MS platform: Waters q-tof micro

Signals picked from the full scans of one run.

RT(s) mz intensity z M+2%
423 906.850 6.3e3 1 20
423 792.706 4.8e3 - -
424 578.588 3.6e3 1 -
424 722.509 2.0e3 - -
424 791.681 2.0e3 - -
424 718.601 2.0e3 1 -
424 769.633 1.0e4 - -
424 712.646 9.3e3 1 14
424 787.610 3.4e3 1 -
424 600.572 1.8e3 1 -
424 753.673 1.8e3 1 -
424 922.746 1.5e3 - -
424 717.601 4.2e3 - -
424 811.621 4.0e3 - -
424 767.692 3.4e3 - -
424 780.691 3.4e3 - -
424 795.645 2.7e3 - -
424 1056.837 9.0e3 1 28
424 791.696 3.9e3 1 -
424 741.672 2.1e3 - -
425 667.677 1.6e3 - -
426 790.693 4.7e3 - -
426 721.506 3.5e3 - -
426 967.815 3.8e3 1 22
426 812.627 2.0e3 - -
426 885.672 2.5e3 - -
426 879.742 4.0e3 - -
427 796.646 1.6e3 - -
427 833.686 8.3e3 - -
427 858.694 4.7e3 1 -
427 891.738 3.3e3 - -
427 892.742 3.2e3 1 30
427 877.719 3.1e3 - -
427 167.071 2.4e3 - -
427 878.735 5.6e3 - -
427 708.510 2.3e3 - -
427 914.759 5.6e3 1 22
427 940.775 5.6e3 1 -
427 881.718 2.1e3 - -
427 887.711 1.4e3 - -
428 887.691 2.2e3 - -
428 902.664 1.8e3 - -
428 835.677 1.4e3 - -
428 857.663 1.9e3 - -
428 1080.843 1.5e3 1 -
428 880.709 2.3e3 - -
428 837.639 2.1e3 - -
428 226.952 1.9e3 - -
428 968.792 1.5e3 - -
428 952.762 1.5e3 - -
428 678.676 4.4e3 1 -
428 831.721 1.4e3 - -
428 660.666 6.8e3 1 -
428 700.661 6.5e3 1 -
428 1028.807 4.0e3 1 -
428 722.519 1.7e3 - -
428 887.644 1.4e3 - -
429 701.660 3.0e3 1 -
429 716.634 2.8e3 1 -
429 736.728 2.6e3 1 33
429 966.789 2.0e3 - -
429 796.654 1.6e3 - -
429 992.808 2.0e3 1 -
429 818.713 1.8e3 - -
429 821.661 1.6e3 - -
429 1082.854 1.9e3 - -
429 812.620 1.5e3 - -
429 913.676 1.7e3 - -
429 547.478 2.7e3 - -
430 984.805 2.4e3 - -
430 866.723 2.2e3 1 -
430 847.676 1.4e3 - -
430 840.711 3.2e3 1 -
430 845.663 2.6e3 1 39
430 795.652 2.4e3 - -
430 1018.818 1.9e3 1 -
430 861.635 1.9e3 - -
430 785.605 1.8e3 - -
430 994.331 2.9e3 1 95
430 958.788 3.3e3 1 -
430 997.333 1.7e3 1 -
430 837.648 1.4e3 - -
431 888.744 4.6e3 1 -
431 913.664 1.4e3 - -
431 985.800 2.0e3 - -
431 886.761 2.4e3 1 -
431 858.734 1.6e3 - -
431 941.763 1.4e3 - -
432 795.643 1.8e3 - -
432 631.469 1.6e3 1 -
432 892.741 2.6e3 1 52
432 978.783 2.1e3 1 -
432 369.352 3.4e3 1 -
432 671.508 1.8e3 - -
432 467.310 1.6e3 - -
433 575.504 9.3e3 1 15
433 547.471 6.9e3 1 -
433 778.687 3.5e3 1 -
433 191.179 2.0e3 - -
433 574.490 1.8e3 - -
